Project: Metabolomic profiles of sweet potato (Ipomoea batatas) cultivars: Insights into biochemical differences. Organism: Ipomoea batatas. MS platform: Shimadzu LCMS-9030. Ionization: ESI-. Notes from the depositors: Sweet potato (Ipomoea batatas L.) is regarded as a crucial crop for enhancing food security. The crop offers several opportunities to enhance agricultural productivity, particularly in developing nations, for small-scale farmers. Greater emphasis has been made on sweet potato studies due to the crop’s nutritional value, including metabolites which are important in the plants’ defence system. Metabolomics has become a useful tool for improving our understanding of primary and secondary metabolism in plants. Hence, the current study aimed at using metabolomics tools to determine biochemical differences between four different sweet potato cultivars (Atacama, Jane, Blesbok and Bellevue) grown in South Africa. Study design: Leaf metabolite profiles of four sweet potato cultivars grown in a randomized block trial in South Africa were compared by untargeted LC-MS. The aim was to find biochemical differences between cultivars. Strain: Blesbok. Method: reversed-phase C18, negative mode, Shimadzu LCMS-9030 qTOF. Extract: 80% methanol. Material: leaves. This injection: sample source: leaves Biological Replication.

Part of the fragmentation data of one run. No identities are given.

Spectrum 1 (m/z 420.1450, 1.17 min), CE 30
#|mz|Relative intensity
1|128.0343|100

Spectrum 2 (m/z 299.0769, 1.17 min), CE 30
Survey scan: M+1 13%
#|mz|Relative intensity
1|126.9042|100

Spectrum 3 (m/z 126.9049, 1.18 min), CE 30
#|mz|Relative intensity
1|126.9043|100

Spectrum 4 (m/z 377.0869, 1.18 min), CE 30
#|mz|Relative intensity
1|297.7087|100

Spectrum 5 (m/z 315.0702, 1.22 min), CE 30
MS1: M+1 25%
#|mz|Relative intensity
1|108.0205|100
2|109.0301|67
3|114.0412|17
4|152.0094|83

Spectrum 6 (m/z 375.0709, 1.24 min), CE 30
#|mz|Relative intensity
1|201.0177|100
2|375.0750|57

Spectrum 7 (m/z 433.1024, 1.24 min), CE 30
#|mz|Relative intensity
1|168.0067|100
2|433.0968|57

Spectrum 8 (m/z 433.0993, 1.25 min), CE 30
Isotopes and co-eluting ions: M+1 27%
#|mz|Relative intensity
1|149.9959|85
2|168.0052|100

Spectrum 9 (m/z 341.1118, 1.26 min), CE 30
#|mz|Relative intensity
1|133.0291|41
2|135.0460|34
3|149.0612|17
4|161.0234|100
5|179.0342|19

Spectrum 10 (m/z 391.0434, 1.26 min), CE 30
#|mz|Relative intensity
1|201.0786|41
2|216.9908|100

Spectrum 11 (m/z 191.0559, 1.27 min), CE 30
#|mz|Relative intensity
1|111.0091|100

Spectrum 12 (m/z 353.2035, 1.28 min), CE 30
#|mz|Relative intensity
1|107.0500|2
2|111.0454|3
3|127.0388|5
4|134.0369|13
5|135.0447|93
6|155.0352|2
7|161.0232|5
8|173.0442|3
9|179.0347|37
10|191.0556|100

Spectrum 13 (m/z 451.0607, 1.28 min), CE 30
#|mz|Relative intensity
1|191.0553|100

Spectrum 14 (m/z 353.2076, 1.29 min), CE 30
#|mz|Relative intensity
1|111.0448|3
2|134.0370|8
3|135.0447|76
4|135.1184|2
5|161.0248|3
6|173.0453|2
7|179.0348|29
8|191.0560|100
9|191.1476|2

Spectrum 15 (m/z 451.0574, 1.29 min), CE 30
#|mz|Relative intensity
1|135.0470|53
2|191.0538|100

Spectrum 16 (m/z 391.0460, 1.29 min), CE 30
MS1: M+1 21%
#|mz|Relative intensity
1|134.0371|16
2|135.0451|45
3|179.0337|33
4|216.9914|100

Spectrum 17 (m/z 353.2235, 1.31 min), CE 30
#|mz|Relative intensity
1|107.0497|2
2|111.0451|3
3|127.0397|3
4|134.0367|8
5|135.0448|81
6|155.0339|2
7|161.0235|4
8|173.0450|4
9|179.0345|36
10|191.0559|100
11|191.1346|3

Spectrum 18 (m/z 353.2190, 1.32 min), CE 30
#|mz|Relative intensity
1|111.0448|2
2|127.0394|4
3|134.0369|10
4|135.0447|85
5|135.1108|3
6|161.0239|5
7|173.0460|4
8|179.0346|34
9|191.0558|100
10|191.1331|3

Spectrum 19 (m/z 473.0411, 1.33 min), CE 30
#|mz|Relative intensity
1|179.0362|100
2|191.0553|94
3|201.0156|31
4|375.0748|33

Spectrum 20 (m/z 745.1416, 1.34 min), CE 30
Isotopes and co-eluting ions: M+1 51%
#|mz|Relative intensity
1|353.0890|13
2|375.0689|18
3|382.9579|4
4|391.0433|100

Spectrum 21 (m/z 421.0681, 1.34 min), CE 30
#|mz|Relative intensity
1|135.0465|10
2|157.0259|20
3|179.0345|25
4|201.0168|71
5|357.0482|6
6|375.0696|100

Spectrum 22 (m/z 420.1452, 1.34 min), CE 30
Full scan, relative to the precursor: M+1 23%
#|mz|Relative intensity
1|109.0316|56
2|128.0336|88
3|143.0466|100
4|254.0775|53

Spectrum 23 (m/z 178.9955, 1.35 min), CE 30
#|mz|Relative intensity
1|135.0440|100

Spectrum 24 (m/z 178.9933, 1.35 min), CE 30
#|mz|Relative intensity
1|134.0359|100

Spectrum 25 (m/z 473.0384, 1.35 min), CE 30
#|mz|Relative intensity
1|179.0353|81
2|191.0559|100
3|375.0698|72

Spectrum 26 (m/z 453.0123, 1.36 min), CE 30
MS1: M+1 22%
#|mz|Relative intensity
1|262.9674|100

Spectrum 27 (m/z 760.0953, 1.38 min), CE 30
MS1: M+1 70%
#|mz|Relative intensity
1|255.1672|22
2|407.0071|100

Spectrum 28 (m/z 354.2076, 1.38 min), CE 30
#|mz|Relative intensity
1|111.0441|4
2|127.0391|4
3|128.0424|3
4|134.0368|10
5|135.0443|67
6|136.0481|70
7|155.0356|3
8|161.0237|4
9|162.0277|5
10|173.0448|7
11|174.0477|5
12|179.0342|23
13|180.0384|29
14|191.0562|100
15|191.1337|3
16|192.0593|73

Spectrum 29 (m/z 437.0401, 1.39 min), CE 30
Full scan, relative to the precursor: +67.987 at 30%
#|mz|Relative intensity
1|216.9888|97
2|234.9927|72
3|275.0079|47
4|275.0235|100
5|391.0408|83

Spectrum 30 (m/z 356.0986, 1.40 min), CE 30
#|mz|Relative intensity
1|137.0685|100

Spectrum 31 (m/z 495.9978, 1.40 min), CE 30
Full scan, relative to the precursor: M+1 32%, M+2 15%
#|mz|Relative intensity
1|217.9676|100

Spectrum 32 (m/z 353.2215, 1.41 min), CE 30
#|mz|Relative intensity
1|127.0392|3
2|134.0367|8
3|135.0447|81
4|155.0349|2
5|161.0244|3
6|173.0453|3
7|179.0348|33
8|191.0559|100
9|191.1395|2

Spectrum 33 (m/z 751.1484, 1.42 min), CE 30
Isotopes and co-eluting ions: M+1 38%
#|mz|Relative intensity
1|375.0699|100

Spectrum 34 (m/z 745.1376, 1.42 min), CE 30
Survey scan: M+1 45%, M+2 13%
#|mz|Relative intensity
1|179.0356|8
2|353.0857|15
3|375.0710|19
4|391.0449|100
5|745.1373|8

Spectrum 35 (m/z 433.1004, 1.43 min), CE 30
#|mz|Relative intensity
1|168.0063|100

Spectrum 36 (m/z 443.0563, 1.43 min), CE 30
#|mz|Relative intensity
1|135.0443|37
2|179.0359|43
3|191.0566|81
4|201.0171|68
5|375.0695|100

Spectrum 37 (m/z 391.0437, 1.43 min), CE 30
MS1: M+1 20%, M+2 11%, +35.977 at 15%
#|mz|Relative intensity
1|135.0452|30
2|179.0346|34
3|216.9905|100

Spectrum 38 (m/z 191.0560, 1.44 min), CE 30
#|mz|Relative intensity
1|111.0096|100

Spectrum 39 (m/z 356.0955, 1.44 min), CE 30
#|mz|Relative intensity
1|136.0468|84
2|193.0598|100
3|194.0627|77

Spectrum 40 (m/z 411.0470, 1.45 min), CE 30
#|mz|Relative intensity
1|135.0451|50
2|201.0163|75
3|310.7935|26
4|375.0709|100

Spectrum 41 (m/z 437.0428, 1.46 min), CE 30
#|mz|Relative intensity
1|135.0493|32
2|216.9906|100
3|234.9949|35
4|262.9846|49
5|275.0068|34
6|275.0244|41
7|391.0430|81

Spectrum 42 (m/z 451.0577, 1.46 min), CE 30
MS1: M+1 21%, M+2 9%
#|mz|Relative intensity
1|135.0456|22
2|179.0347|44
3|191.0572|100
4|353.0890|16

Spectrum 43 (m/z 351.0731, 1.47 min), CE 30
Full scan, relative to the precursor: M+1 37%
#|mz|Relative intensity
1|133.0296|100

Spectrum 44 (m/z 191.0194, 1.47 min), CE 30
#|mz|Relative intensity
1|111.0072|100

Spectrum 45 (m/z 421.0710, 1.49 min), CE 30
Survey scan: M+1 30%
#|mz|Relative intensity
1|135.0442|9
2|157.0252|9
3|173.0439|7
4|179.0347|29
5|191.0556|7
6|201.0169|100
7|259.0305|4
8|375.0696|100

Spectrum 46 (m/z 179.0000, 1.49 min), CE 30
#|mz|Relative intensity
1|135.0432|100

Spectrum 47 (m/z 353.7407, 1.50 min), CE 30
#|mz|Relative intensity
1|107.0502|3
2|111.0451|3
3|127.0385|4
4|128.0434|4
5|134.0363|5
6|135.0445|70
7|136.0482|72
8|156.0388|2
9|161.0239|4
10|162.0273|2
11|173.0453|3
12|174.0472|4
13|179.0350|27
14|180.0381|27
15|191.0562|100
16|192.0594|81
17|192.1379|4

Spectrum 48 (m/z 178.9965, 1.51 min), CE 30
#|mz|Relative intensity
1|135.0495|100

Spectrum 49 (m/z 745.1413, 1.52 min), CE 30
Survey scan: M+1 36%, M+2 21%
#|mz|Relative intensity
1|353.0881|12
2|375.0732|13
3|391.0444|100

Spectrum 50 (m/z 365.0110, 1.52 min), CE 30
#|mz|Relative intensity
1|109.0305|97
2|119.0477|46
3|120.9954|83
4|210.9929|100

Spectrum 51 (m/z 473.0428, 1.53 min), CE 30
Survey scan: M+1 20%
#|mz|Relative intensity
1|135.0448|46
2|179.0347|49
3|191.0570|100
4|375.0678|54
